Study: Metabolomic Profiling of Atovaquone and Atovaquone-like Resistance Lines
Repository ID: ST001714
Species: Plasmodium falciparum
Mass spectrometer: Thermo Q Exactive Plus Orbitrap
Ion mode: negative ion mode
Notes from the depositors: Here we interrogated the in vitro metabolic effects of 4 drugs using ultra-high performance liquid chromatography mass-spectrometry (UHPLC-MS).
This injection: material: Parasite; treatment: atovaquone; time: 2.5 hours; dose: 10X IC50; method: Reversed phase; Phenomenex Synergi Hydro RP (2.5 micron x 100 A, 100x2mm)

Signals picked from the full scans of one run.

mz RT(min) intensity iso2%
96.970 0.66 3.5e5 -
115.921 0.66 2.5e5 -
236.992 0.76 6.3e5 16
359.015 0.76 3.8e5 14
258.940 0.76 1.5e5 14
238.981 0.76 1.2e5 14
301.027 0.77 4.9e5 27
187.010 0.77 3.3e5 14
485.049 0.77 2.9e5 33
229.057 0.77 2.6e5 15
379.004 0.77 2.3e5 -
176.981 0.77 2.1e5 37
329.022 0.77 2.0e5 30
371.069 0.77 1.1e5 28
237.993 0.77 8.9e4 -
425.040 0.78 3.4e5 26
299.006 0.78 1.8e5 -
383.030 0.78 1.0e5 27
318.996 0.78 1.0e5 -
507.043 0.79 3.4e5 23
269.013 0.79 1.2e5 -
284.029 0.80 3.5e5 13
589.047 0.80 1.7e5 17
529.038 0.82 4.5e5 12
611.041 0.82 2.3e5 9
693.044 0.82 1.1e5 -
627.015 0.84 1.2e5 -
209.004 0.87 1.1e5 -
140.999 0.88 2.0e5 -
383.004 0.88 9.1e4 -
115.921 0.88 8.9e4 -
140.996 0.90 9.8e4 -
209.004 0.91 1.0e5 -
299.003 0.92 2.6e5 -
203.023 0.93 1.6e5 -
141.000 0.94 2.5e5 -
381.006 0.96 4.4e5 -
140.987 0.96 9.3e4 -
463.009 0.97 5.3e5 19
545.012 0.97 1.9e5 -
141.029 0.97 1.7e5 -
141.000 0.99 2.6e5 -
121.030 0.99 1.7e5 -
141.047 1.00 8.9e4 -
478.982 1.00 1.3e5 -
141.034 1.02 2.4e5 -
140.986 1.03 9.9e4 -
141.034 1.06 3.5e5 -
209.004 1.06 1.9e5 -
141.047 1.06 1.4e5 -
780.002 1.06 1.2e5 -
141.037 1.06 9.4e4 -
797.042 1.07 3.5e5 -
309.104 1.07 3.2e5 -
778.935 1.07 1.3e5 -
141.038 1.07 9.6e4 -
306.981 1.07 9.1e4 -
141.033 1.08 3.4e5 -
407.081 1.08 1.3e5 -
739.000 1.08 1.2e5 -
131.083 1.08 1.2e5 -
349.028 1.08 9.9e4 -
599.958 1.08 9.2e4 -
391.108 1.09 2.4e5 -
473.111 1.09 1.6e5 -
243.075 1.09 1.1e5 -
735.095 1.09 9.2e4 -
764.028 1.09 9.0e4 -
653.091 1.09 8.7e4 -
762.961 1.10 4.7e5 25
373.011 1.10 1.7e5 -
489.084 1.10 1.4e5 -
213.086 1.10 1.4e5 -
555.114 1.10 1.0e5 -
598.954 1.11 6.3e5 -
680.958 1.11 6.1e5 23
516.951 1.11 4.6e5 -
291.008 1.11 2.2e5 -
772.015 1.11 1.3e5 -
696.932 1.11 1.2e5 -
388.985 1.11 1.1e5 -
352.945 1.11 1.1e5 -
571.088 1.11 1.0e5 -
518.949 1.11 9.8e4 -
614.928 1.11 9.6e4 -
455.014 1.11 8.8e4 -
127.001 1.12 5.8e5 -
434.948 1.12 2.9e5 27
251.051 1.12 2.7e5 -
333.055 1.12 2.0e5 -
600.952 1.12 1.8e5 -
415.058 1.12 1.3e5 -
185.022 1.12 1.3e5 -
155.032 1.12 1.2e5 -
431.031 1.12 9.9e4 -
787.989 1.12 9.3e4 -
470.987 1.12 8.8e4 -
430.068 1.13 3.6e5 -
254.968 1.13 2.5e5 -
774.055 1.13 9.3e4 -
348.065 1.14 6.2e5 -
255.107 1.14 4.1e5 -
446.042 1.14 2.9e5 -
364.039 1.14 2.8e5 -
512.071 1.14 2.4e5 -
528.045 1.14 2.2e5 -
610.049 1.14 2.2e5 -
200.033 1.14 1.7e5 -
692.052 1.14 1.6e5 -
250.166 1.14 1.5e5 -
594.075 1.14 1.4e5 -
676.078 1.14 1.2e5 -
131.083 1.14 1.0e5 -
626.023 1.14 8.9e4 -
141.000 1.15 2.4e5 -
318.068 1.15 1.4e5 -
337.111 1.15 1.4e5 -
282.036 1.15 1.3e5 -
419.114 1.15 1.1e5 -
400.071 1.15 9.0e4 -
356.104 1.15 9.0e4 -
336.187 1.16 1.3e5 -
217.003 1.16 1.1e5 -
295.052 1.19 3.7e5 -
350.045 1.19 1.9e5 -
377.056 1.19 1.6e5 -
238.031 1.19 1.6e5 -
320.034 1.19 1.3e5 -
459.059 1.19 1.1e5 -
366.018 1.19 1.1e5 -
663.081 1.19 1.1e5 -
402.037 1.19 9.1e4 -
473.074 1.19 8.7e4 -
432.048 1.19 8.6e4 -
309.068 1.20 6.5e5 -
483.101 1.20 5.6e5 -
417.072 1.20 4.2e5 -
116.929 1.20 4.1e5 -
268.041 1.20 3.5e5 -
499.075 1.20 3.1e5 -
193.065 1.20 2.8e5 -
391.071 1.20 2.8e5 -
565.104 1.20 2.2e5 -
243.038 1.20 1.9e5 -
581.077 1.20 1.8e5 -
257.076 1.20 1.7e5 -
252.046 1.20 1.4e5 -
202.012 1.20 1.1e5 -
368.229 1.20 1.1e5 -
647.107 1.20 9.5e4 -
407.045 1.20 9.3e4 -
334.050 1.20 9.2e4 -
272.086 1.21 5.2e5 -
321.080 1.21 3.3e5 -
334.105 1.21 3.2e5 -
114.020 1.21 3.0e5 -
313.113 1.21 3.0e5 -
299.097 1.21 2.7e5 -
231.060 1.21 2.1e5 -
258.070 1.21 2.0e5 -
487.145 1.21 1.8e5 -
242.076 1.21 1.5e5 -
215.065 1.21 1.4e5 -
237.130 1.21 1.4e5 -
256.091 1.21 1.2e5 -
661.179 1.21 1.2e5 -
473.130 1.21 1.1e5 -
305.079 1.21 1.0e5 -
201.049 1.21 1.0e5 -
217.119 1.21 1.0e5 -
212.054 1.21 9.3e4 -
268.104 1.22 6.6e5 -
127.051 1.22 4.3e5 -
348.121 1.22 3.8e5 -
286.114 1.22 3.2e5 -
254.088 1.22 2.9e5 -
579.175 1.22 2.9e5 -
214.049 1.22 2.8e5 -
89.024 1.22 2.7e5 -
119.035 1.22 2.2e5 -
327.141 1.22 2.2e5 -
421.116 1.22 1.8e5 -
665.223 1.22 1.8e5 -
146.059 1.22 1.4e5 -
415.184 1.22 1.4e5 -
241.092 1.22 1.3e5 -
334.126 1.22 1.3e5 -
277.115 1.22 1.2e5 -
307.115 1.22 1.2e5 -
95.025 1.22 1.2e5 -
161.057 1.22 1.2e5 -
380.090 1.22 1.0e5 -
390.132 1.22 1.0e5 -
282.119 1.22 8.7e4 -
185.093 1.23 5.9e5 -
757.253 1.23 3.6e5 -
300.130 1.23 3.1e5 -
205.083 1.23 2.8e5 -
413.171 1.23 2.7e5 -
128.035 1.23 2.6e5 -
